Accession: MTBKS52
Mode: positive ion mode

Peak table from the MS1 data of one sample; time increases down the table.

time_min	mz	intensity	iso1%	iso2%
14.97	146.980	2.1e1	-	-
14.97	560.520	2.0e1	-	-
14.97	678.685	1.4e1	-	-
14.97	178.997	8.1e0	-	-
14.98	223.993	4.2e1	-	-
14.98	602.573	1.8e1	-	-
14.98	114.016	1.5e1	-	-
14.98	103.962	1.1e1	-	-
14.98	690.686	1.0e1	-	-
14.98	313.283	2.6e1	-	-
14.98	590.564	1.6e1	-	-
14.98	338.348	1.5e1	-	-
14.98	101.969	1.2e1	-	-
14.98	715.193	9.1e0	-	-
14.98	167.988	8.1e0	-	-
14.98	291.893	6.1e0	-	-
14.98	100.445	4.1e0	-	-
14.99	142.993	2.9e1	-	-
14.99	592.577	2.6e1	-	-
14.99	110.020	2.0e1	-	-
14.99	146.988	1.6e1	-	-
14.99	101.965	9.1e0	-	-
15.00	535.508	2.2e1	-	-
15.00	113.522	1.0e1	-	-
15.01	646.624	1.6e1	-	-
15.01	337.168	1.0e1	-	-
15.02	138.985	2.3e1	-	-
15.02	660.647	1.7e1	-	-
15.02	466.446	1.6e1	-	-
15.02	492.459	1.1e1	-	-
15.02	571.585	7.1e0	-	-
15.03	526.533	2.1e1	-	-
15.03	313.920	1.8e1	-	-
15.03	649.621	1.3e1	-	-
15.03	591.585	1.2e1	-	-
15.03	672.644	1.1e1	-	-
15.03	490.451	1.0e1	-	-
15.03	513.519	8.1e0	-	-
15.04	534.512	2.1e1	-	-
15.04	156.989	1.7e1	-	-
15.04	558.503	1.7e1	-	-
15.04	117.958	1.6e1	-	-
15.04	167.998	1.2e1	-	-
15.04	531.455	1.0e1	-	-
15.04	524.527	2.3e1	-	-
15.04	662.646	1.8e1	-	-
15.04	114.021	1.7e1	-	-
15.04	282.292	1.1e1	-	-
15.04	105.962	9.1e0	-	-
15.05	546.517	2.2e1	-	-
15.05	156.993	1.8e1	-	-
15.05	124.973	1.3e1	-	-
15.05	684.641	1.2e1	-	-
15.05	637.308	1.1e1	-	-
15.05	131.536	6.1e0	-	-
15.05	180.001	4.1e0	-	-
15.06	510.514	2.5e1	-	-
15.06	594.595	2.4e1	-	-
15.06	511.513	1.6e1	-	-
15.06	498.509	1.6e1	-	-
15.06	567.566	1.3e1	-	-
15.06	495.474	1.0e1	-	-
15.06	178.992	7.1e0	-	-
15.07	520.482	2.7e1	-	-
15.07	690.686	1.5e1	-	-
15.07	539.553	1.4e1	-	-
15.07	674.662	1.3e1	-	-
15.08	101.013	3.6e1	-	-
15.08	554.580	2.3e1	-	-
15.08	492.449	1.7e1	-	-
15.08	715.239	9.7e0	-	-
15.08	172.989	8.1e0	-	-
15.09	632.613	2.4e1	-	-
15.09	112.972	1.3e1	-	-
15.09	661.645	1.1e1	-	-
15.09	157.089	9.1e0	-	-
15.09	111.948	9.0e0	-	-
15.09	522.501	3.2e1	-	-
15.09	548.520	2.8e1	-	-
15.09	110.022	2.1e1	-	-
15.09	600.549	1.5e1	-	-
15.09	581.576	1.1e1	-	-
15.09	713.637	7.1e0	-	-
15.10	100.959	2.3e1	-	-
15.10	630.598	1.8e1	-	-
15.10	662.664	1.6e1	-	-
15.10	659.628	1.2e1	-	-
15.11	510.501	3.2e1	-	-
15.11	156.998	1.8e1	-	-
15.11	636.652	1.8e1	-	-
15.11	454.443	1.2e1	-	-
15.11	478.444	1.1e1	-	-
15.11	147.955	1.0e1	-	-
15.11	170.101	7.1e0	-	-
15.12	338.352	2.4e1	-	-
15.12	563.546	1.7e1	-	-
15.12	680.707	8.1e0	-	-
15.13	256.920	2.6e1	-	-
15.13	114.018	2.2e1	-	-
15.13	313.917	1.8e1	-	-
15.13	658.618	1.7e1	-	-
15.13	105.959	1.0e1	-	-
15.13	436.400	9.1e0	-	-
15.13	109.104	4.1e0	-	-
15.14	580.576	3.0e1	-	-
15.14	541.197	1.1e1	-	-
15.15	534.503	2.9e1	-	-
15.15	313.911	2.0e1	-	-
15.15	241.891	1.9e1	-	-
15.15	631.587	1.5e1	-	-
15.15	628.561	1.1e1	-	-
15.15	558.515	1.5e1	-	-
15.15	103.962	1.4e1	-	-
15.15	595.599	1.4e1	-	-
15.15	530.475	1.1e1	-	-
15.16	142.994	3.6e1	-	-
15.16	624.627	2.3e1	-	-
15.16	582.600	2.3e1	-	-
15.16	117.965	2.0e1	-	-
15.16	102.090	1.4e1	-	-
15.16	668.610	1.1e1	67	-
15.17	453.789	3.7e1	-	-
15.17	146.985	2.9e1	-	-
15.17	608.610	2.6e1	-	-
15.17	167.990	1.5e1	-	-
15.17	507.488	1.4e1	-	-
15.17	572.506	1.2e1	-	-
15.17	105.956	1.1e1	-	-
15.17	369.307	9.1e0	-	-
15.17	195.994	4.1e0	-	-
15.18	576.552	2.3e1	-	-
15.18	544.504	1.3e1	-	-
15.19	145.963	4.2e1	-	-
15.19	550.539	3.7e1	-	-
15.19	605.595	1.6e1	-	-
15.19	215.903	1.0e1	-	-
15.20	560.523	2.5e1	-	-
15.20	492.460	1.9e1	-	-
15.20	591.565	1.8e1	-	-
15.20	623.631	1.7e1	-	-
15.20	494.813	1.6e1	-	-
15.20	688.673	1.2e1	-	-
15.20	126.965	9.1e0	-	-
15.20	339.358	8.1e0	-	-
15.20	548.518	3.5e1	-	-
15.20	700.685	1.4e1	-	-
15.20	633.631	1.2e1	-	-
15.21	596.611	2.4e1	-	-
15.22	578.569	3.5e1	-	-
15.22	540.557	3.3e1	-	-
15.22	524.515	2.8e1	-	-
15.22	606.589	2.5e1	-	-
15.22	523.515	1.9e1	-	-
15.22	102.131	1.8e1	-	-
15.22	644.618	1.7e1	-	-
15.22	111.916	1.2e1	-	-
15.22	485.507	1.2e1	-	-
15.23	538.537	3.1e1	-	-
15.23	632.625	2.5e1	-	-
15.23	630.603	1.8e1	-	-
15.23	569.583	1.4e1	-	-
15.23	109.523	1.0e1	-	-
15.23	174.981	8.1e0	-	-
15.23	531.476	5.1e0	-	-
15.24	608.621	3.5e1	-	-
15.24	620.611	3.5e1	-	-
15.24	588.545	2.2e1	59	-
15.24	581.589	1.9e1	-	-
15.24	137.968	1.7e1	-	-
15.24	549.514	1.7e1	-	-
15.24	149.033	1.1e1	-	-
15.24	207.025	9.1e0	-	-
15.24	580.219	9.1e0	-	-
15.25	146.988	2.3e1	-	-
15.25	662.654	2.1e1	-	-
15.25	551.529	1.9e1	-	-
15.25	624.655	1.7e1	-	-
15.25	692.684	1.7e1	-	-
15.25	480.468	1.4e1	-	-
15.25	544.488	1.3e1	-	-
15.25	627.643	1.0e1	-	-
15.25	507.277	2.5e1	-	-
15.25	520.494	2.5e1	-	-
15.25	514.549	1.3e1	-	-
15.25	131.536	6.3e0	-	-
15.26	552.553	3.8e1	-	-
15.26	564.564	3.4e1	-	-
15.26	576.548	3.2e1	-	-
15.26	533.480	1.3e1	-	-
15.26	486.514	8.1e0	-	-
15.27	100.962	2.4e1	-	-
15.27	117.968	2.2e1	-	-
15.27	114.020	2.2e1	-	-
15.27	686.652	1.9e1	-	-
15.27	511.496	1.6e1	-	-
15.27	639.156	1.4e1	-	-
15.27	124.965	1.2e1	-	-
15.27	689.694	9.1e0	-	-
15.27	188.985	9.1e0	-	-
15.28	636.646	3.0e1	-	-
15.28	141.959	2.8e1	-	-
15.28	670.668	1.2e1	-	-
15.29	534.510	3.9e1	-	-
15.29	606.611	2.9e1	-	-
15.29	146.985	2.3e1	-	-
15.29	506.472	2.2e1	-	-
15.29	156.994	2.2e1	-	-
15.29	635.622	1.4e1	-	-
15.29	573.524	1.2e1	-	-
15.29	207.020	1.1e1	-	-
15.29	124.088	6.1e0	-	-
15.30	648.633	2.8e1	-	-
15.30	484.493	2.3e1	-	-
15.30	678.689	2.0e1	-	-
15.30	527.551	1.4e1	-	-
15.30	178.995	8.1e0	-	-
15.30	422.345	5.5e0	-	-
15.31	590.561	3.2e1	-	-
15.31	114.016	2.4e1	-	-
15.31	610.626	2.2e1	-	-
15.31	614.569	1.1e1	-	-
15.31	170.098	1.0e1	-	-
15.31	479.452	7.8e0	-	-
15.31	580.587	3.5e1	-	-
15.31	927.255	2.2e1	-	-
15.31	154.970	1.3e1	-	-
15.31	102.509	1.1e1	-	-
15.31	215.898	8.0e0	-	-
15.31	358.832	6.1e0	-	-
15.31	444.474	5.1e0	-	-
15.32	676.676	1.9e1	-	-
15.33	548.524	3.8e1	42	-
15.33	577.557	2.4e1	-	-
15.33	660.639	2.2e1	-	-
15.33	572.512	2.1e1	-	-
15.33	570.574	1.7e1	-	-
15.33	659.623	1.4e1	-	-
15.33	105.963	1.0e1	-	-
15.34	562.543	3.8e1	-	-
15.34	650.656	3.6e1	-	-
15.34	101.015	2.4e1	-	-
15.34	616.586	2.4e1	-	-
15.34	589.546	1.7e1	-	-
15.34	585.520	1.1e1	-	-
15.35	566.573	3.3e1	-	-
15.35	136.031	1.2e1	-	-
15.35	483.480	1.1e1	-	-
15.35	542.584	1.0e1	-	-
15.35	111.285	9.1e0	-	-
15.36	592.574	3.6e1	-	-
15.36	576.552	3.6e1	-	-
15.36	338.349	3.1e1	-	-
15.36	526.526	2.8e1	-	-
15.36	558.506	1.6e1	-	-
15.36	631.584	1.4e1	-	-
15.36	568.580	3.5e1	-	-
15.36	595.603	2.1e1	-	-
15.36	110.019	1.7e1	-	-
15.36	696.637	1.0e1	-	-
15.37	496.498	3.4e1	-	-
15.37	579.569	2.3e1	-	-
15.37	553.551	2.3e1	-	-
15.37	678.683	2.1e1	-	-
15.37	492.462	1.4e1	-	-
15.38	284.916	3.8e1	-	-
15.38	532.492	2.9e1	-	-
15.39	101.509	4.0e1	-	-
15.39	510.502	3.9e1	-	-
15.39	591.571	2.1e1	-	-
15.39	637.658	1.7e1	-	-
15.39	258.902	1.2e1	-	-
15.39	354.954	7.1e0	-	-
15.40	566.565	4.2e1	-	-
15.40	590.577	3.3e1	-	-
15.40	617.578	1.6e1	-	-
15.41	600.550	1.6e1	-	-
15.41	273.172	1.4e1	-	-
15.41	246.887	8.1e0	-	-
15.42	659.639	1.7e1	-	-
15.42	117.963	1.7e1	-	-
15.42	113.972	1.1e1	-	-
15.42	524.522	3.6e1	-	-
15.42	650.641	3.3e1	-	-
15.42	602.566	3.2e1	-	-
15.42	102.129	2.3e1	-	-
15.42	256.913	2.3e1	-	-
15.42	541.551	2.2e1	-	-
15.42	563.542	2.1e1	-	-
15.42	575.532	1.6e1	-	-
15.42	490.452	7.8e0	-	-
15.43	582.593	3.8e1	-	-
15.43	588.556	3.7e1	-	-
15.43	726.673	8.1e0	-	-
15.44	616.594	3.0e1	-	-
15.44	553.561	2.7e1	-	-
15.44	244.892	2.0e1	-	-
15.44	569.587	1.5e1	-	-
15.44	156.989	1.2e1	-	-
15.44	124.968	9.1e0	-	-
15.44	257.925	6.1e0	-	-
15.45	145.961	3.7e1	-	-
15.45	582.601	3.2e1	-	-
15.45	484.490	1.7e1	-	-
15.45	641.593	1.3e1	-	-
15.45	182.191	1.2e1	-	-
15.45	583.613	1.0e1	-	-
15.45	183.956	7.2e0	-	-
15.46	604.584	3.1e1	-	-
15.46	546.511	2.6e1	-	-
15.46	664.667	2.4e1	-	-
15.46	301.150	1.3e1	-	-
15.47	590.564	4.1e1	-	-
15.47	284.918	3.2e1	-	-
15.47	637.630	1.9e1	-	-
15.47	557.560	1.3e1	-	-
15.47	171.153	1.0e1	-	-
15.47	618.597	3.1e1	-	-
15.47	630.593	2.6e1	-	-
15.48	186.985	3.9e1	-	-
15.48	511.507	1.5e1	-	-
15.48	339.357	1.2e1	-	-
15.48	707.691	1.1e1	-	-
15.49	510.513	3.7e1	-	-
15.49	101.510	2.7e1	-	-
15.49	103.961	2.2e1	-	-
15.49	603.561	2.1e1	-	-
15.49	100.962	1.5e1	-	-
15.49	570.604	1.5e1	-	-
15.50	524.518	3.9e1	-	-
15.50	554.569	3.7e1	-	-
15.50	141.958	3.1e1	-	-
15.50	670.633	1.9e1	-	-
15.50	558.510	1.6e1	-	-
15.50	692.686	1.4e1	-	-
15.50	470.457	1.3e1	-	-
15.51	453.795	2.9e1	-	-
15.51	591.559	2.7e1	-	-
15.51	619.593	2.1e1	-	-
15.51	101.969	1.6e1	-	-
15.51	642.615	1.5e1	-	-
15.51	716.702	1.5e1	-	-
15.51	224.991	1.3e1	-	-
15.51	246.882	1.3e1	-	-
15.52	927.247	2.1e1	-	-
15.52	509.507	1.3e1	-	-
15.52	543.571	9.3e0	-	-
15.52	157.088	8.1e0	-	-
15.52	458.479	7.1e0	-	-
15.53	594.598	3.9e1	-	-
15.53	632.605	3.6e1	-	-
15.53	568.593	3.2e1	-	-
15.53	146.988	2.7e1	-	-
15.53	603.583	2.7e1	-	-
15.53	482.469	2.3e1	-	-
15.53	286.917	1.5e1	-	-
15.53	529.566	1.3e1	-	-
15.53	102.096	8.1e0	-	-
15.53	634.629	3.8e1	-	-
15.53	610.621	3.7e1	-	-
15.53	171.157	7.3e0	-	-
15.54	646.631	2.8e1	-	-
15.54	614.558	2.3e1	-	-
15.54	110.023	1.8e1	-	-
15.55	245.882	3.5e1	-	-
15.55	508.495	3.0e1	-	-
15.55	615.566	1.8e1	-	-
15.55	286.908	1.8e1	-	-
15.55	559.514	1.3e1	-	-
15.56	496.494	3.0e1	-	-
15.56	674.650	2.8e1	-	-
15.56	690.691	2.4e1	-	-
15.56	498.510	2.3e1	-	-
15.56	628.582	2.1e1	-	-
15.56	154.993	9.2e0	-	-
15.56	247.881	8.1e0	-	-
15.56	147.948	7.0e0	-	-
15.57	577.560	3.5e1	-	-
15.57	607.607	2.6e1	-	-
15.57	688.672	2.2e1	-	-
15.57	672.634	2.1e1	-	-
15.57	138.980	2.0e1	-	-
15.57	167.989	1.4e1	-	-
15.57	645.642	1.4e1	-	-
15.58	145.963	2.8e1	-	-
15.58	928.249	1.3e1	-	-
15.58	587.544	1.2e1	-	-
15.58	183.970	1.1e1	-	-
15.58	707.711	9.1e0	-	-
15.58	468.473	8.1e0	-	-
15.58	590.570	4.3e1	-	-
15.58	526.536	3.7e1	-	-
15.58	482.474	2.1e1	-	-
15.58	313.909	1.4e1	-	-
15.58	545.491	1.1e1	-	-
15.58	718.750	8.6e0	-	-
15.59	646.621	3.7e1	-	-
15.59	650.654	2.9e1	-	-
15.59	528.541	1.8e1	-	-
15.59	137.963	9.1e0	-	-
15.60	548.520	3.7e1	-	-
